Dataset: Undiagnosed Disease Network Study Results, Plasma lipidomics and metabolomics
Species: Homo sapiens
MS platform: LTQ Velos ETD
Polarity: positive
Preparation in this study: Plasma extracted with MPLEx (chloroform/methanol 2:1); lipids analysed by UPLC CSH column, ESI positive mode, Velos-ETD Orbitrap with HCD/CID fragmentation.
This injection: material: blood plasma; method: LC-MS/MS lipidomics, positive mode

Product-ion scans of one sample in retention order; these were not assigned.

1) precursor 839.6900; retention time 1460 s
# mz	Intensity
146.982	1376
616.629	235
634.641	242
654.616	1082
655.618	4402
656.622	10000
779.611	1541
780.614	4873
839.688	484

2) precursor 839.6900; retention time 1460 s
# mz	Intensity
655.758	275
656.738	221
779.174	1382
779.857	10000
780.640	7222

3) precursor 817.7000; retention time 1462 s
# mz	Intensity
184.106	10000
185.090	2517
186.086	1055
799.822	3071

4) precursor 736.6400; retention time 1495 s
# mz	Intensity
439.461	2595
440.470	5903
441.422	4375
517.509	1954
518.491	6812
519.462	8257
700.742	770
701.688	4690
718.966	3142
719.716	10000

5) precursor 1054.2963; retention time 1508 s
# mz	Intensity
149.045	6147
221.084	7783
225.043	4805
281.051	6924
285.009	3301
299.062	6392
341.018	4895
355.070	10000
359.028	5078
415.037	3083

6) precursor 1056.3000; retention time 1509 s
# mz	Intensity
149.045	9189
221.084	10000
225.043	5322
281.051	7749
285.009	3823
299.061	7510
341.018	4927
355.070	9155
356.071	4412
359.027	4734

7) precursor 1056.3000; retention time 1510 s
# mz	Intensity
281.111	3213
355.084	10000
356.081	4590
357.106	4321
429.110	5034
430.112	2646
431.107	3440
503.090	4089
504.131	2288
505.166	3635

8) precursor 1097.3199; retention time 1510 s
# mz	Intensity
788.665	2475
789.819	3854
925.173	2005
997.666	1520
1036.880	3237
1037.965	5455
1039.055	2077
1061.538	2598
1079.224	10000
1080.088	6903

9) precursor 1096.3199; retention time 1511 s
# mz	Intensity
788.832	2710
789.706	3558
1011.384	2414
1035.866	7586
1037.013	4222
1038.002	2260
1050.583	2097
1052.021	1795
1078.126	10000
1078.991	6955

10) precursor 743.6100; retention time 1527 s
# mz	Intensity
440.526	432
461.465	2704
462.479	4060
514.508	357
519.545	376
520.567	1000
541.589	3595
542.517	10000
543.495	743
570.577	357

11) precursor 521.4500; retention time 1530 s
# mz	Intensity
183.180	2969
263.231	3623
264.254	5866
265.284	2589
319.297	4995
320.281	9808
321.264	3807
502.609	6732
503.550	10000
504.446	2597

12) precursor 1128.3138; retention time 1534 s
# mz	Intensity
149.045	9927
221.084	9482
225.043	8887
239.095	3630
281.051	7583
285.009	5117
299.061	8154
341.018	8848
355.070	10000
359.028	7495

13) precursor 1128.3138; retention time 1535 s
# mz	Intensity
149.045	6372
221.084	8608
225.043	6001
239.095	3994
281.051	7417
285.009	4709
299.061	6597
341.018	7139
355.070	10000
359.028	7446

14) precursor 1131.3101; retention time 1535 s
# mz	Intensity
149.045	9102
221.084	10000
225.043	6567
281.051	8188
285.009	4324
299.061	6978
341.017	5449
355.070	6914
356.071	5762
359.027	5156

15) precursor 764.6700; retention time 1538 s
# mz	Intensity
467.528	3015
468.517	6162
469.513	3962
518.523	4143
519.537	3560
546.570	3254
547.567	3567
729.808	4089
746.734	3870
747.785	10000

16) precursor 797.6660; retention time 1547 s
# mz	Intensity
519.497	529
521.502	490
523.480	1124
541.523	597
579.506	512
597.554	10000
613.527	629
685.612	417
699.642	406
779.756	3459

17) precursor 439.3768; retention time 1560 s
# mz	Intensity
95.109	2022
109.115	3366
123.141	818
183.222	10000
211.232	221
383.204	204

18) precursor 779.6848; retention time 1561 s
# mz	Intensity
508.496	846
522.524	1202
647.524	1232
654.841	1366
719.784	943
732.643	1000
743.596	1088
744.724	10000
761.473	5764
762.673	6647

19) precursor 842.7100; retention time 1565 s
# mz	Intensity
519.568	2854
520.543	7510
521.529	5981
523.534	1272
544.536	1102
545.490	900
624.602	1064
625.608	1780
824.930	1205
825.835	10000

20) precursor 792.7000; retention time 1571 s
# mz	Intensity
491.469	2361
492.449	5781
493.458	6719
494.481	7080
495.461	4448
602.534	7744
603.558	8774
757.748	1659
774.776	5049
775.761	10000

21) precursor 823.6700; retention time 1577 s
# mz	Intensity
539.551	290
540.582	513
541.583	1209
542.560	2371
543.558	508
544.568	516
621.663	571
622.637	1913
623.638	246
823.678	10000

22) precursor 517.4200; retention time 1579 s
# mz	Intensity
173.158	811
183.167	1389
243.227	1352
257.223	2085
261.236	2615
299.259	1205
317.276	10000
333.264	932
443.404	1131
461.459	910

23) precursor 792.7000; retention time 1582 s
# mz	Intensity
495.509	3445
496.502	7744
497.486	4426
518.510	5312
519.497	3611
574.565	4041
575.564	2964
757.789	3909
774.790	5825
775.767	10000

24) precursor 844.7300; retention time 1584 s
# mz	Intensity
545.583	443
546.568	1160
547.562	1343
548.573	1313
549.575	1277
598.630	1638
599.614	2003
809.830	801
827.084	1501
827.869	10000

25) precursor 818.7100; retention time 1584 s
# mz	Intensity
518.531	1637
519.528	1780
521.570	1420
522.568	2189
523.547	2006
600.649	1675
601.626	2568
783.867	1532
801.145	1013
801.866	10000

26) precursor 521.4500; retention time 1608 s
# mz	Intensity
109.109	1245
149.184	903
183.164	4341
247.287	2189
257.211	1744
264.241	1019
265.272	10000
320.314	1750
321.311	2005
447.475	1259

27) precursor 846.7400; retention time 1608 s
# mz	Intensity
547.613	1375
548.606	3271
549.564	2561
550.577	355
599.647	839
600.653	2703
601.620	2627
811.883	641
828.953	3489
829.891	10000

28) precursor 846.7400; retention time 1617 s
# mz	Intensity
546.553	1052
547.579	1395
548.573	1005
549.584	1710
550.603	1332
551.621	1516
600.633	1647
601.615	2352
811.879	1167
829.836	10000

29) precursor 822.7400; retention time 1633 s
# mz	Intensity
521.630	3711
522.600	9985
523.560	10000
524.469	241
603.721	807
604.671	3372
605.670	5020
805.215	311
805.906	3027

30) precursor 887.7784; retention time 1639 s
# mz	Intensity
549.615	824
575.598	984
604.850	796
605.822	1050
607.593	2029
827.895	740
868.968	1281
869.868	2417
870.891	1777
887.769	10000

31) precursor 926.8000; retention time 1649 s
# mz	Intensity
601.595	1171
602.605	2028
603.593	1227
625.620	880
626.622	2505
627.634	2030
628.616	1689
629.624	1035
908.887	8677
909.892	10000

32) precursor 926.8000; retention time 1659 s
# mz	Intensity
602.765	558
603.753	4573
604.674	10000
605.622	3955
625.769	1328
626.672	2959
627.634	1416
652.695	397
908.979	6753
909.953	5249

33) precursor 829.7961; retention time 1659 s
# mz	Intensity
95.085	611
95.105	430
220.809	432
225.221	884
230.074	466
272.297	852
299.255	501
344.308	444
523.471	4172
570.546	10000

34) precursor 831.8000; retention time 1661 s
# mz	Intensity
95.085	516
225.221	690
226.224	524
272.296	496
523.471	1155
524.475	3962
525.477	3987
570.546	2048
571.550	8535
572.552	10000

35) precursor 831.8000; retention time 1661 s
# mz	Intensity
523.576	1237
524.578	3601
525.559	3430
549.622	503
570.675	2808
571.670	9263
572.633	10000
603.620	1227
813.866	416
814.923	1173

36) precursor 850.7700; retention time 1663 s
# mz	Intensity
549.555	3174
550.584	10000
551.542	9038
576.577	551
577.596	634
578.687	387
603.627	1038
604.633	4119
605.606	5498
833.855	3149

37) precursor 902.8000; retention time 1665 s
# mz	Intensity
95.085	570
109.101	451
263.237	474
265.253	861
266.256	809
601.519	2435
602.522	8203
603.526	10000
604.537	4292
605.541	4602

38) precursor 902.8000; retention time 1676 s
# mz	Intensity
578.592	471
600.572	1265
601.614	3130
602.586	5713
603.583	5996
604.548	3467
605.569	2881
867.930	1069
884.854	3196
885.858	10000

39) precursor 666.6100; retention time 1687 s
# mz	Intensity
184.073	221
283.263	1250
309.279	648
311.294	10000
497.270	597
498.275	330
553.333	405
554.334	725
610.399	492
648.669	331

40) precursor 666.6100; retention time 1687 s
# mz	Intensity
283.202	1116
311.293	10000
369.381	1901
370.366	5478
371.335	3228
609.419	1609
610.395	3715
631.455	794
648.627	5078
649.515	3136

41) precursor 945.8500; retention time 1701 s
# mz	Intensity
603.520	1183
604.631	1026
643.654	1037
689.526	1188
885.847	3336
899.831	993
909.192	1051
927.165	2765
927.900	10000
928.835	2493

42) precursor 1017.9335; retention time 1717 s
# mz	Intensity
243.210	260
257.252	202
369.362	10000
493.469	826
565.513	666
647.616	2749
649.630	5791
661.655	253
729.677	497
737.721	346

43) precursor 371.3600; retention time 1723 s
# mz	Intensity
190.190	3709
204.186	3864
234.234	4318
243.238	3896
244.238	10000
245.222	4896
258.267	6112
259.266	3898
260.241	5040
288.309	4866

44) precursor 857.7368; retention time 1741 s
# mz	Intensity
151.075	1243
165.091	10000
175.075	2708
177.091	1416
179.107	4319
189.091	895
219.138	749
441.373	5542
443.388	1797
591.440	1160

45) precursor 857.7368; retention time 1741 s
# mz	Intensity
179.135	276
415.430	388
417.437	328
429.415	403
441.459	10000
443.442	2021
577.557	266
591.524	8213
593.538	1122
601.621	398

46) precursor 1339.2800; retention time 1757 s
# mz	Intensity
680.826	10000
681.906	5038
1177.218	1047
1183.374	1009
1222.984	1721
1278.803	1908
1281.375	1454
1303.078	2006
1321.190	1363
1322.182	2114

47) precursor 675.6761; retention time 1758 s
# mz	Intensity
305.241	8037
306.238	10000
307.259	3555
369.313	1103
370.435	486
615.533	444
617.454	348
657.740	631
658.600	580

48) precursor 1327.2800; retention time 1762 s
# mz	Intensity
675.765	3166
807.717	3711
913.741	2997
1118.084	3888
1119.643	3421
1238.151	4829
1267.616	2939
1268.888	3310
1309.487	10000
1320.116	3326

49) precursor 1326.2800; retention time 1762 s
# mz	Intensity
441.374	788
674.753	2222
675.760	1639
869.779	716
1050.017	766
1053.179	1217
1296.275	1011
1308.503	1392
1310.377	770
1326.276	10000

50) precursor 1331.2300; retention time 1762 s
# mz	Intensity
673.758	3879
680.741	8185
1033.827	1484
1184.079	1457
1243.338	1385
1281.747	1387
1285.474	1435
1312.838	1374
1313.452	10000
1314.304	3507

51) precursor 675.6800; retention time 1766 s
# mz	Intensity
305.265	8823
306.223	10000
307.247	3572
369.406	258
371.436	380
658.607	228

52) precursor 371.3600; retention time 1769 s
# mz	Intensity
204.231	4189
216.195	4548
234.278	4126
244.251	10000
245.259	4524
258.297	5841
259.301	5069
260.309	5877
274.319	4677
288.326	5230

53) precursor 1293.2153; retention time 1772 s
# mz	Intensity
939.093	3115
1042.018	2556
1112.107	2780
1233.312	8444
1234.645	3706
1249.098	2874
1256.088	3259
1257.323	2626
1274.406	4255
1275.359	10000

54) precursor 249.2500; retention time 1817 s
# mz	Intensity
118.148	2817
132.148	10000
231.170	1053

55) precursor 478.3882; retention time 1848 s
# mz	Intensity
393.120	946
418.343	2030
419.229	1915
420.206	1440
421.229	1593
443.280	1311
459.500	1529
460.372	5323
461.366	6059
478.383	10000

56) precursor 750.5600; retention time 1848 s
# mz	Intensity
122.046	3388
238.793	3274
283.263	9142
307.140	3290
341.666	3266
613.551	3378
614.127	3255
689.534	6080
701.824	3314
732.760	10000

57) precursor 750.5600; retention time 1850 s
# mz	Intensity
620.531	1416
665.330	3361
689.631	2291
690.642	3792
692.299	3056
706.460	1593
715.479	1684
731.850	2640
732.770	10000
733.652	2955

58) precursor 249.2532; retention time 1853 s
# mz	Intensity
118.113	3003
132.154	10000
189.227	210
203.243	287
231.160	1010

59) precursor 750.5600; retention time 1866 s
# mz	Intensity
98.065	3355
255.232	4398
282.719	3508
283.263	5432
333.135	3102
380.268	3800
467.071	3351
656.301	4488
689.526	5461
732.763	10000

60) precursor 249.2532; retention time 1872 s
# mz	Intensity
118.115	2815
132.097	10000
189.175	218
203.164	206
207.145	211
231.155	1006

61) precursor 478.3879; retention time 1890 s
# mz	Intensity
391.283	1026
393.048	804
418.244	1708
419.294	2024
420.223	921
421.167	1577
443.317	1321
460.370	4749
461.385	4805
478.382	10000

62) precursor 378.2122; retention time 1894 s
# mz	Intensity
97.064	5687
99.044	7464
115.076	5517
176.794	4771
317.146	5187
319.163	5344
320.311	4970
359.252	4818
360.194	5903
360.260	10000

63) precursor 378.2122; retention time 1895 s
# mz	Intensity
157.079	1809
293.023	1205
318.266	2808
319.129	2821
320.192	1662
334.167	1384
342.347	1289
343.190	1546
360.147	10000
361.190	3421

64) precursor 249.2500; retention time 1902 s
# mz	Intensity
123.159	912
175.114	1041
187.243	920
189.138	1527
191.179	1250
203.232	1196
207.188	1556
221.258	1072
231.170	10000
232.140	999

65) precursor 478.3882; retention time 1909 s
# mz	Intensity
415.313	1414
418.233	3123
419.211	3785
420.201	2857
421.169	2317
442.372	1741
443.314	3168
459.559	2338
460.404	9413
461.267	10000

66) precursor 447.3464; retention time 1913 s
# mz	Intensity
85.107	2871
99.100	1904
141.092	8608
142.189	4219
289.108	6089
290.125	10000
308.286	3071
430.300	2321
431.218	2485
447.352	7915

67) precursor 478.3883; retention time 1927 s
# mz	Intensity
418.287	2083
419.343	2097
420.230	1175
421.270	1173
433.368	970
443.383	917
459.396	1176
460.383	5655
461.291	6140
478.395	10000

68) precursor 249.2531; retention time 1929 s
# mz	Intensity
118.122	2993
132.143	10000
231.148	1107

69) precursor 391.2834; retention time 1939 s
# mz	Intensity
113.120	3483
148.989	10000
149.995	5150
166.981	2913
262.201	1784
279.153	4770
280.169	8312
332.165	1944
374.310	4536
375.171	3094

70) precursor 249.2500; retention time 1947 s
# mz	Intensity
118.154	2822
132.152	10000
189.230	204
231.174	1060

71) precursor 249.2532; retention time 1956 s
# mz	Intensity
118.143	3013
132.124	10000
189.132	229
191.142	208
231.155	1028

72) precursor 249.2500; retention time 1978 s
# mz	Intensity
118.137	3008
132.124	10000
189.132	211
231.163	1085

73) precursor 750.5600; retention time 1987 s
# mz	Intensity
577.497	1133
620.444	1541
665.277	4125
689.753	2364
690.517	4206
692.501	3875
714.186	1442
731.859	2725
732.714	10000
733.709	3008

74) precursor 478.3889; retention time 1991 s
# mz	Intensity
393.259	1159
418.345	2745
419.270	2912
420.366	1915
421.277	1524
443.319	1548
459.405	1374
460.339	6414
461.299	6809
478.383	10000

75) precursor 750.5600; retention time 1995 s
# mz	Intensity
238.943	3478
269.249	4531
283.263	10000
311.296	4185
422.904	3565
626.573	3521
677.492	3616
680.376	4555
732.441	3863
732.763	7062

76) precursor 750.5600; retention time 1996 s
# mz	Intensity
493.399	1197
620.453	1389
665.095	2587
676.591	1346
690.201	7083
692.438	3645
715.362	1686
731.785	2650
732.680	10000
733.454	4128

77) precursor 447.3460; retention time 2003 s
# mz	Intensity
85.086	3247
99.078	2764
141.106	9731
142.125	5059
289.122	6978
290.149	10000
307.242	2030
308.244	2961
430.338	2449
431.258	2546

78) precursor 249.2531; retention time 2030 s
# mz	Intensity
118.123	2971
132.108	10000
189.100	231
231.163	1084

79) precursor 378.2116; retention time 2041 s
# mz	Intensity
99.044	8144
101.059	7034
111.999	4440
141.973	4725
273.847	5551
293.131	5058
318.167	4964
360.186	6106
360.262	10000
360.293	9867

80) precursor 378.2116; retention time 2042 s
# mz	Intensity
99.038	2608
113.075	1887
123.127	1675
290.234	1784
293.079	1940
318.160	3720
319.130	3421
343.310	2126
360.272	10000
361.196	5407
